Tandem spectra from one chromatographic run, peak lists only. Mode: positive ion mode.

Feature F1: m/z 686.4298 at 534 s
dominant (over 50%): 107.9669, 117.0885, 261.7050, 284.2069, 341.1713, 365.1337, 378.1163. major (20 to 50%): 320.7348, 499.2868, 684.5399.

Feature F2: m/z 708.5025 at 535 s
dominant (over 50%): 365.1361. major (20 to 50%): 366.1400. minor (5 to 20%): 367.1402, 383.1395, 439.2009, 663.4551, 664.4613, 708.5106. trace (up to 5%): 327.0800, 384.1424.

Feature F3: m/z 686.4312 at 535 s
dominant (over 50%): 686.4344. major (20 to 50%): 365.1350, 666.4518. minor (5 to 20%): 191.1424, 243.0977, 251.1819, 291.2144, 349.2275, 384.1455, 385.1454.

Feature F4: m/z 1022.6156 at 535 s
dominant (over 50%): 365.1352. major (20 to 50%): 495.2649, 663.4561, 664.4520. minor (5 to 20%): 366.1395, 439.2022, 440.2096, 496.2668, 551.3308, 685.4283.

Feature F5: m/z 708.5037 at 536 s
dominant (over 50%): 365.1359. major (20 to 50%): 366.1379. minor (5 to 20%): 327.0786, 367.1429, 383.1380, 439.2016, 495.2607, 663.4536, 664.4547. trace (up to 5%): 251.0500.

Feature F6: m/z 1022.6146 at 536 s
dominant (over 50%): 365.1350. major (20 to 50%): 495.2650, 663.4534. minor (5 to 20%): 366.1377, 439.2021, 496.2693, 551.3237, 664.4619, 685.4384. trace (up to 5%): 383.1395.

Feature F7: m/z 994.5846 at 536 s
dominant (over 50%): 337.1042. major (20 to 50%): 663.4531, 685.4356. minor (5 to 20%): 338.1069, 439.2002, 495.2650, 496.2684, 686.4421. trace (up to 5%): 383.1440, 664.4536.

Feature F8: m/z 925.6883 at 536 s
dominant (over 50%): 261.1086. major (20 to 50%): 685.4365, 922.0186, 923.5565. minor (5 to 20%): 173.1531, 262.1127, 267.1571, 365.1385, 686.4395, 923.7590.

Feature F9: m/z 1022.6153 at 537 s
dominant (over 50%): 365.1365. major (20 to 50%): 663.4523. minor (5 to 20%): 366.1381, 439.2025, 495.2654, 496.2683, 664.4556, 685.4364. trace (up to 5%): 163.0760, 551.3296.

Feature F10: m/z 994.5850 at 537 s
dominant (over 50%): 337.1037. major (20 to 50%): 663.4554, 685.4312. minor (5 to 20%): 338.1073, 439.2040, 495.2672, 496.2679, 551.3234, 664.4550, 686.4412.

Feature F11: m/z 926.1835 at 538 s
dominant (over 50%): 261.1070. major (20 to 50%): 685.4347, 923.5565, 924.5630. minor (5 to 20%): 262.1140, 267.1561, 268.1647, 309.2766, 922.7532, 923.7549.

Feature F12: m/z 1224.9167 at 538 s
dominant (over 50%): 309.2776. major (20 to 50%): 310.2820, 1224.9241. minor (5 to 20%): 233.0699, 335.2117, 337.1045, 367.8225, 383.1938, 685.4357, 687.4421.

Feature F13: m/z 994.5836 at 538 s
dominant (over 50%): 337.1041. minor (5 to 20%): 338.1075, 383.1407, 439.2065, 495.2674, 663.4542, 664.4571, 685.4334. trace (up to 5%): 496.2697, 551.3243.

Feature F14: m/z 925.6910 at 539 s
dominant (over 50%): 261.1092. major (20 to 50%): 267.1548, 922.0132, 923.5558, 925.7014. minor (5 to 20%): 262.1165, 685.4348, 686.4585, 922.7488, 923.7652.

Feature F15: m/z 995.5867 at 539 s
dominant (over 50%): 337.1046. major (20 to 50%): 685.4349. minor (5 to 20%): 338.1066, 495.2674, 496.2672, 663.4517. trace (up to 5%): 439.1979, 440.2099, 664.4567, 686.4393.

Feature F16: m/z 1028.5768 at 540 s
dominant (over 50%): 365.1354. major (20 to 50%): 366.1380. minor (5 to 20%): 685.4344. trace (up to 5%): 243.0987, 367.1392, 440.2069, 496.2743, 686.4421, 687.4395, 1028.5753.

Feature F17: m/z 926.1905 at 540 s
dominant (over 50%): 261.1092. major (20 to 50%): 117.0894, 173.1550, 267.1530, 685.4365, 686.4342, 923.5569, 923.7565, 924.5651, 926.1993.

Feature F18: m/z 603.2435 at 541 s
dominant (over 50%): 365.1353. major (20 to 50%): 261.1046, 366.1387. minor (5 to 20%): 191.0761, 227.1316, 262.1156, 265.1370, 337.1046, 367.1399, 443.3130.

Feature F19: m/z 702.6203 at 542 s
dominant (over 50%): 365.1345. major (20 to 50%): 163.0730, 309.2799, 702.6238. minor (5 to 20%): 105.0336, 283.2623, 310.2798, 337.1000, 360.1669, 663.4531.

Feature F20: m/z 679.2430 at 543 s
dominant (over 50%): 365.1342. major (20 to 50%): 337.1026, 366.1363. minor (5 to 20%): 283.2613, 338.1059, 383.1379, 439.2007, 663.4514, 664.4550. trace (up to 5%): 440.2062.

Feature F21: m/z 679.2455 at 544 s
dominant (over 50%): 337.1043, 365.1346. major (20 to 50%): 366.1375. minor (5 to 20%): 338.1069, 439.2059, 495.2651, 663.4553, 664.4600. trace (up to 5%): 283.2651, 383.1359.

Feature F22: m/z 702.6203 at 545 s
dominant (over 50%): 365.1342. major (20 to 50%): 163.0726, 309.2760, 343.1486, 702.6171. minor (5 to 20%): 164.0785, 298.1968, 310.2733, 311.2856, 356.7834.

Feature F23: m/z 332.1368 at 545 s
dominant (over 50%): 149.0592. major (20 to 50%): 105.0320. minor (5 to 20%): 107.9625, 247.0937, 263.0409. trace (up to 5%): 150.0630, 151.0605, 221.0513, 249.1481, 269.2129.

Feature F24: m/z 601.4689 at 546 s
dominant (over 50%): 365.1342. major (20 to 50%): 261.1082. minor (5 to 20%): 121.0931, 221.1071, 224.0882, 256.1282, 269.2549, 366.1385, 598.4493, 601.4776.

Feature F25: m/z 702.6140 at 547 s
dominant (over 50%): 365.1365. major (20 to 50%): 309.2787, 702.6229. minor (5 to 20%): 163.0755, 231.1959, 272.1867, 310.2871, 311.2909, 343.1539, 700.5134.

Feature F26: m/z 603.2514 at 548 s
dominant (over 50%): 365.1347. major (20 to 50%): 261.1084, 366.1382. minor (5 to 20%): 262.1115, 263.1220, 337.1075, 367.1422. trace (up to 5%): 119.0869, 247.2254, 265.1091.

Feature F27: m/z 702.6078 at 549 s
dominant (over 50%): 365.1346. major (20 to 50%): 309.2787. minor (5 to 20%): 163.0737, 310.2827, 311.2910, 343.1516, 360.1785, 366.1356, 700.5283. trace (up to 5%): 173.1489.

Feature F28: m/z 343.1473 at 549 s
dominant (over 50%): 163.0076. major (20 to 50%): 104.9902. minor (5 to 20%): 95.0441, 105.9924, 142.1401, 164.0118, 165.0314, 204.9989, 276.9478, 341.1226.

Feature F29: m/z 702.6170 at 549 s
dominant (over 50%): 364.9866. major (20 to 50%): 163.0100, 309.1538. minor (5 to 20%): 104.9908, 157.0583, 215.0575, 261.1077, 283.1451, 310.1573, 343.0119.

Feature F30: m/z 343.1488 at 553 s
dominant (over 50%): 162.9442. major (20 to 50%): 104.9492. minor (5 to 20%): 104.8649, 105.9523, 132.9877, 163.8744, 163.9481, 236.8875, 272.9222, 292.9460.

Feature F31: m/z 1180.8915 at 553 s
dominant (over 50%): 309.0298, 310.0348. major (20 to 50%): 336.8288, 364.8404. minor (5 to 20%): 311.0363, 354.9900, 364.8959, 365.8447, 520.5050, 871.1544.

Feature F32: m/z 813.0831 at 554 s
dominant (over 50%): 808.9616, 809.4659, 809.9708, 811.4418. major (20 to 50%): 283.0382, 364.8430, 809.0460, 810.0358, 810.4663, 811.0073.

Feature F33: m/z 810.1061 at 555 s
dominant (over 50%): 283.0352, 808.0361. major (20 to 50%): 116.9945, 173.0110, 336.8287, 364.8389. minor (5 to 20%): 174.9909, 284.0396, 549.0569, 800.4627.

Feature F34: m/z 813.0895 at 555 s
dominant (over 50%): 808.9648, 809.4631, 811.4348. major (20 to 50%): 809.9650, 810.4649. minor (5 to 20%): 116.9954, 173.0124, 283.0352, 364.8378, 801.4531.

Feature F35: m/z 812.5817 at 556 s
dominant (over 50%): 808.9631, 809.4633, 809.9669. major (20 to 50%): 173.0110, 364.8369, 808.0569, 810.4733, 810.9636. minor (5 to 20%): 283.0350, 809.0267.

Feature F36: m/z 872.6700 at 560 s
dominant (over 50%): 364.9903. minor (5 to 20%): 173.0818, 184.8146, 309.1605, 336.9749, 365.9929, 561.2379, 868.7908, 869.3499, 870.2911.

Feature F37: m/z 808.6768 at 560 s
dominant (over 50%): 115.0179, 173.0133, 231.0090, 283.0341. major (20 to 50%): 159.0081, 213.9818, 232.9868, 270.0027, 271.9763, 284.0370.

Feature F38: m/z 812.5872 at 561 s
dominant (over 50%): 808.9678, 809.4694, 809.9697. major (20 to 50%): 810.4690. minor (5 to 20%): 115.0197, 116.9970, 173.0156, 283.0349, 808.0420, 809.0424.

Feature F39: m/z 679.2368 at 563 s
dominant (over 50%): 364.8434. major (20 to 50%): 336.8350, 365.8465. minor (5 to 20%): 337.8368. trace (up to 5%): 227.0175, 283.0386, 284.0398, 338.8388, 366.8459, 676.0634.

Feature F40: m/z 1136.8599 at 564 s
dominant (over 50%): 309.0286. major (20 to 50%): 310.0311. minor (5 to 20%): 112.0333, 149.0095, 336.8309, 364.8412, 448.0037, 450.8644, 908.0533, 1134.9497.

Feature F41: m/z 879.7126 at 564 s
dominant (over 50%): 309.0296, 878.0216. major (20 to 50%): 116.9945, 310.0369. minor (5 to 20%): 173.0126, 174.9942, 323.0332, 336.8379, 364.8413, 877.0123.

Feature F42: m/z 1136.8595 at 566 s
dominant (over 50%): 309.0299. major (20 to 50%): 310.0302. minor (5 to 20%): 112.0270, 169.0257, 236.7596, 277.6942, 324.0270, 353.0202, 364.8411, 845.2205.

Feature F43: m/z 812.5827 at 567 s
dominant (over 50%): 808.9664, 809.4696, 809.9679. major (20 to 50%): 810.4675. minor (5 to 20%): 116.9958, 173.0141, 232.9878, 283.0356, 809.0458, 810.9753.

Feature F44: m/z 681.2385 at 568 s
dominant (over 50%): 336.8350, 364.8423. major (20 to 50%): 365.8452. minor (5 to 20%): 337.8366. trace (up to 5%): 231.0079, 232.9845, 360.0117, 364.6951, 366.8398, 663.9161.

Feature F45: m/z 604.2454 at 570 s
dominant (over 50%): 364.8424. major (20 to 50%): 260.8996, 365.8423. minor (5 to 20%): 115.0123, 271.9745, 336.8308, 366.8467, 601.9943. trace (up to 5%): 297.0492, 602.3777.

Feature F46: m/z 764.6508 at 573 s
dominant (over 50%): 283.0343. major (20 to 50%): 284.0369. minor (5 to 20%): 327.7651, 364.8379, 468.3916, 759.9529, 760.9395, 760.9860, 761.9727, 762.0529.

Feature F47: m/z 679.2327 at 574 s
dominant (over 50%): 364.9897. major (20 to 50%): 336.9691. minor (5 to 20%): 337.9709, 365.9908. trace (up to 5%): 231.1008, 283.1480, 366.9974, 676.2119, 676.3320, 677.2200.

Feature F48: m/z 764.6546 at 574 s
dominant (over 50%): 283.1479. major (20 to 50%): 284.1497. minor (5 to 20%): 115.0631, 123.0654, 175.0621, 399.3751, 414.6816, 761.2521, 762.2739, 763.1235.

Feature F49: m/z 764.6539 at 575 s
dominant (over 50%): 283.2621, 764.6618. major (20 to 50%): 337.1074. minor (5 to 20%): 271.2612, 284.2673, 305.1383, 315.3000, 365.1347, 761.5601, 761.5999.

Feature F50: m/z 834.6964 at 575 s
dominant (over 50%): 309.2773, 834.7051. major (20 to 50%): 310.2818, 832.6942. minor (5 to 20%): 173.1516, 193.1737, 215.1883, 307.2632, 337.0984, 420.3125.

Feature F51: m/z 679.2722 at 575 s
dominant (over 50%): 365.1361. major (20 to 50%): 337.1046, 366.1396. minor (5 to 20%): 338.1090, 367.1416. trace (up to 5%): 283.2650, 284.2699, 339.1140, 676.6155, 677.4987.

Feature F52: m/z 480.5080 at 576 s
dominant (over 50%): 480.5115. major (20 to 50%): 141.1139. minor (5 to 20%): 102.0910, 209.1210, 221.0512, 224.0691, 256.2622, 257.2710, 307.1863, 313.9836.

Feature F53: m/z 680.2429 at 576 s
dominant (over 50%): 337.1019, 365.1340. major (20 to 50%): 366.1375. minor (5 to 20%): 338.1068, 367.1420. trace (up to 5%): 173.1525, 261.2061, 283.2601, 284.2672, 289.2357.

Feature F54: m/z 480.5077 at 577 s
dominant (over 50%): 480.5105. minor (5 to 20%): 107.9645, 112.0850, 141.1113, 198.8762, 256.2625, 285.2727, 337.1044, 338.1032, 465.3637.

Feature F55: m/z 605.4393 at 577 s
dominant (over 50%): 365.1336. major (20 to 50%): 261.1076. minor (5 to 20%): 265.1361, 267.1546, 366.1374, 367.1364, 590.5370, 600.1043, 602.4791, 605.4420.

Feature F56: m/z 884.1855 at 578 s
dominant (over 50%): 884.1960. major (20 to 50%): 101.0929, 173.1518, 310.2822, 337.1104, 365.1322, 880.7290, 881.7437. minor (5 to 20%): 309.2754, 881.6700.

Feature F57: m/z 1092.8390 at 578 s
dominant (over 50%): 309.2755. major (20 to 50%): 1092.8458. minor (5 to 20%): 135.1158, 233.1753, 285.0376, 310.2796, 358.0983, 366.1415, 752.8063, 1089.8008.

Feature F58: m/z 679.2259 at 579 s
dominant (over 50%): 365.1335. major (20 to 50%): 337.1030, 366.1366. minor (5 to 20%): 283.2595, 338.1043. trace (up to 5%): 173.1524, 284.2538, 339.1068, 367.1375, 429.2772.

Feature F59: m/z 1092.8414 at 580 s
dominant (over 50%): 309.2785, 1092.8438. major (20 to 50%): 310.2759. minor (5 to 20%): 196.1321, 336.8755, 353.3095, 365.1299, 521.4800, 637.4189, 906.6578.

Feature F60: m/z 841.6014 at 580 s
dominant (over 50%): 365.1331, 838.6366. major (20 to 50%): 366.1370, 839.1381, 839.6407, 841.6071. minor (5 to 20%): 115.1107, 173.1506, 291.2177, 312.2974.

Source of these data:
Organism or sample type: Homo sapiens
MS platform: maXis
Preparation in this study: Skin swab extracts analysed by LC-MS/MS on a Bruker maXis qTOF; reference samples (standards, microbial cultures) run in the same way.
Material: skin swab
Data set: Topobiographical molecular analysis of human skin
